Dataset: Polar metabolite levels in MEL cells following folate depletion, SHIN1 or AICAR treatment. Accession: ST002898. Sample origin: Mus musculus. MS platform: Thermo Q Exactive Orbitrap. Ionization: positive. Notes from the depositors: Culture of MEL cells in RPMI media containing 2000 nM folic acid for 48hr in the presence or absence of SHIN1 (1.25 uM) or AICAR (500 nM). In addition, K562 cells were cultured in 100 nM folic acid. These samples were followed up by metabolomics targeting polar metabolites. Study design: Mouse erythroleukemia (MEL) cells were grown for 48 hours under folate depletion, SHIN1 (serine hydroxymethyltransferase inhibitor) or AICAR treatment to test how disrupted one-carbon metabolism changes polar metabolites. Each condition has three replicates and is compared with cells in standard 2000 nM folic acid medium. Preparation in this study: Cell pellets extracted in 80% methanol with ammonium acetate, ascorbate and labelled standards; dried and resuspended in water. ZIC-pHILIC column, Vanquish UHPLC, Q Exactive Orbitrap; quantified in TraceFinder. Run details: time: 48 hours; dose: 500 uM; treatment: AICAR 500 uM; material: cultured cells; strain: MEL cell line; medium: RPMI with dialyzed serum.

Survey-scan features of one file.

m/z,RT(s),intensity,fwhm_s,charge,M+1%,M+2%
221.066,141,5.7e6,16,-,-,-
153.030,141,5.0e6,12,-,-,-
175.060,141,4.7e6,10,-,-,-
157.025,141,3.7e6,12,-,-,-
813.685,144,6.1e6,75,-,-,-
195.123,145,4.2e7,16,1,8,-
201.087,145,4.2e6,24,-,-,-
774.636,145,3.3e6,79,-,-,-
212.149,145,2.8e6,14,-,-,-
811.668,145,2.8e6,63,-,-,-
240.108,145,2.5e6,23,-,-,-
141.066,148,3.2e7,13,1,7,-
145.050,148,3.2e6,13,-,-,-
262.092,148,2.5e6,16,-,-,-
302.098,149,8.9e6,15,1,14,-
148.077,149,7.5e6,12,-,-,-
213.087,149,5.6e6,27,1,13,-
114.091,149,5.3e6,10,1,8,-
198.088,149,5.2e6,16,1,11,9
109.040,149,4.2e6,12,1,7,-
258.108,149,3.0e6,19,-,-,-
270.108,149,3.0e6,16,1,15,-
169.134,149,2.5e6,13,-,-,-
178.086,149,2.5e6,13,-,-,-
199.072,151,7.1e7,12,1,8,1
272.088,151,3.5e6,17,1,13,-
242.066,151,2.5e6,23,-,-,-
127.087,152,1.5e7,7,1,7,-
155.045,152,8.6e6,10,-,-,-
255.061,152,8.3e6,14,-,-,-
221.053,152,4.3e6,13,-,-,-
175.071,152,3.8e6,10,-,-,-
181.061,152,2.7e6,13,-,-,-
167.082,152,2.7e6,13,-,-,-
220.082,154,8.9e6,12,1,10,-
125.071,154,7.6e6,14,1,6,-
104.071,154,7.3e6,9,-,-,-
814.688,154,3.3e6,70,-,-,-
246.097,154,3.2e6,14,-,-,-
216.050,154,3.1e6,24,-,-,-
190.071,154,3.0e6,24,-,-,-
181.026,154,2.7e6,12,-,-,-
215.103,155,2.7e6,40,1,12,-
245.077,156,3.1e6,23,-,-,-
127.045,156,2.8e6,6,-,-,-
280.103,156,2.5e6,16,-,-,-
185.092,158,2.5e7,30,1,9,-
332.331,158,1.2e7,34,1,24,-
247.109,158,4.6e6,21,-,-,-
127.045,159,6.3e6,6,-,-,-
96.027,159,3.1e6,7,-,-,-
128.047,161,6.0e6,13,-,-,-
104.034,161,3.1e6,11,-,-,-
127.050,162,8.7e8,13,1,0,-
171.077,162,1.6e8,7,-,-,-
95.024,162,9.0e7,13,-,-,-
128.054,162,4.8e7,13,1,2,-
113.035,162,3.8e7,13,1,5,-
253.093,162,7.1e6,7,1,10,-
155.118,162,3.6e6,16,-,-,-
197.129,165,3.7e6,17,1,13,-
151.097,166,1.8e7,14,1,6,-
172.080,166,1.6e7,11,-,-,-
168.123,166,5.3e6,14,-,-,-
229.082,169,6.8e6,21,-,-,-
146.045,169,3.7e6,9,-,-,-
260.077,169,2.8e6,43,1,15,-
170.045,171,3.4e7,14,1,8,-
194.081,171,8.8e6,11,1,10,-
110.024,171,4.2e6,14,-,-,-
254.087,171,3.0e6,9,1,9,7
219.050,171,2.4e6,10,-,-,-
188.056,172,2.9e7,14,1,7,-
206.066,172,1.0e7,11,1,9,-
228.048,172,4.8e6,17,-,-,-
261.108,172,4.4e6,33,-,-,-
250.092,172,3.4e6,14,1,9,-
157.061,174,1.1e8,7,-,-,-
155.082,174,2.1e7,7,-,-,-
125.035,174,9.6e6,7,-,-,-
225.087,174,7.3e6,17,1,16,-
214.099,174,2.6e6,16,-,-,-
169.097,175,3.5e6,16,1,9,-
266.104,175,2.8e6,8,-,-,-
157.061,178,1.3e8,9,1,7,1
143.045,178,1.1e7,13,1,6,-
182.093,178,2.6e6,19,-,-,-
142.061,179,1.2e7,11,1,5,-
110.035,179,5.2e6,10,-,-,-
83.060,181,4.4e7,9,1,5,-
137.071,181,3.3e6,16,-,-,-
155.082,182,4.4e7,11,1,7,-
438.105,182,2.5e7,6,1,16,3
215.066,182,1.7e7,23,1,8,4
134.081,182,6.2e6,16,1,8,-
296.098,182,5.7e6,19,1,12,1
437.109,182,5.6e6,6,-,-,-
455.132,182,5.0e6,6,1,22,2
183.040,182,4.1e6,23,-,-,-
222.061,182,4.0e6,20,-,-,-
159.040,182,3.8e6,14,-,-,-
443.060,182,3.8e6,6,1,20,-
328.050,182,3.6e6,13,-,-,-
204.050,182,3.5e6,13,1,7,-
172.061,182,2.5e6,29,-,-,-
83.060,184,2.9e7,6,-,-,-
139.050,184,1.2e7,13,1,7,-
191.066,184,5.2e6,13,1,9,-
180.077,184,2.8e6,13,-,-,-
123.055,185,1.4e7,11,1,7,-
224.077,185,1.0e7,10,1,8,-
141.102,185,9.9e6,14,1,9,-
510.127,185,2.9e6,10,1,21,4
90.055,188,3.5e7,13,1,3,-
220.082,188,1.4e7,20,1,9,-
201.087,189,2.8e7,19,1,8,-
169.061,189,1.1e7,17,1,8,-
176.056,189,4.2e6,23,1,8,-
134.045,189,2.6e6,7,-,-,-
103.047,191,1.0e7,9,-,-,-
236.093,192,4.8e6,11,-,-,-
406.115,192,4.6e6,11,1,18,-
180.087,192,4.2e6,6,-,-,-
192.087,194,2.6e8,13,1,8,1
120.066,194,3.9e7,16,1,5,-
102.055,194,9.2e6,16,1,4,-
234.097,194,6.4e6,23,-,-,-
174.076,194,5.1e6,13,1,7,-
218.083,194,5.1e6,11,1,8,-
231.098,194,4.0e6,29,-,-,-
160.061,194,3.3e6,23,-,-,-
132.066,194,2.8e6,14,-,-,-
391.152,194,5.6e6,7,1,17,4
319.131,194,2.6e6,9,1,15,-
141.066,195,7.3e6,13,1,8,-
296.060,195,7.0e6,11,1,8,3
189.087,195,3.4e6,23,-,-,-
218.066,195,3.0e6,19,-,-,-
355.064,195,3.1e6,15,1,23,2
392.100,198,5.0e6,10,1,15,3
184.108,198,2.6e6,14,-,-,-
350.125,198,2.0e7,10,1,13,2
454.099,198,2.9e6,7,1,16,2
349.129,199,4.9e6,10,-,-,-
187.072,201,8.7e7,14,1,8,1
173.056,201,3.0e6,13,-,-,-
345.110,202,4.2e6,11,1,14,-
155.045,202,3.6e6,16,-,-,-
382.115,203,4.4e6,15,-,-,-
340.105,203,2.7e6,11,1,13,-
185.056,204,1.0e7,39,1,8,-
271.064,204,2.6e6,17,-,-,-
272.060,205,1.1e7,17,1,3,4
294.099,205,3.1e6,10,1,12,-
429.103,205,6.1e6,14,-,-,-
131.082,207,6.1e6,23,-,-,-
368.100,207,1.2e7,14,1,17,4
367.103,207,3.1e6,13,-,-,-
326.125,208,1.9e8,14,1,11,-
325.129,208,4.7e7,14,-,-,-
309.099,208,2.5e7,14,1,11,3
430.099,208,1.3e7,14,1,14,2
484.164,208,9.4e6,13,1,18,-
291.088,208,8.5e6,12,1,11,-
151.060,208,7.5e6,13,1,6,-
133.050,208,4.8e6,13,-,-,-
483.168,208,4.2e6,13,-,-,-
277.073,208,4.0e6,13,1,9,-
288.119,208,3.5e6,17,1,17,-
210.061,208,3.4e6,19,-,-,-
331.081,208,3.3e6,15,1,13,-
308.103,209,5.3e6,14,-,-,-
219.098,211,2.0e7,36,1,9,-
328.130,211,4.0e6,14,-,-,-
203.067,211,3.2e6,14,-,-,-
343.131,211,3.1e7,14,1,14,2
127.087,212,1.4e7,23,-,-,-
342.134,212,7.3e6,13,-,-,-
185.092,214,2.1e8,16,1,9,1
167.082,214,9.8e6,16,-,-,-
222.097,214,5.4e6,17,1,8,-
207.074,214,4.2e6,20,1,10,-
149.071,214,3.9e6,13,-,-,-
188.056,215,7.3e6,14,1,8,-
354.120,215,6.7e6,9,1,13,6
113.067,216,5.3e6,7,-,-,-
271.110,218,2.3e7,11,1,12,1
270.113,218,5.1e6,11,-,-,-
113.064,218,2.5e6,11,-,-,-
287.057,219,2.6e6,11,1,11,55
113.071,221,1.2e9,16,1,0,-
95.061,221,3.2e7,10,1,5,-
180.087,221,3.5e6,9,-,-,-
114.074,222,7.0e7,16,1,4,-
113.075,224,7.9e6,17,-,-,-
113.067,224,7.6e6,9,-,-,-
156.077,224,3.2e6,23,-,-,-
170.081,225,1.2e7,16,1,8,-
118.123,226,8.9e6,16,-,-,-
86.097,226,3.2e6,24,-,-,-
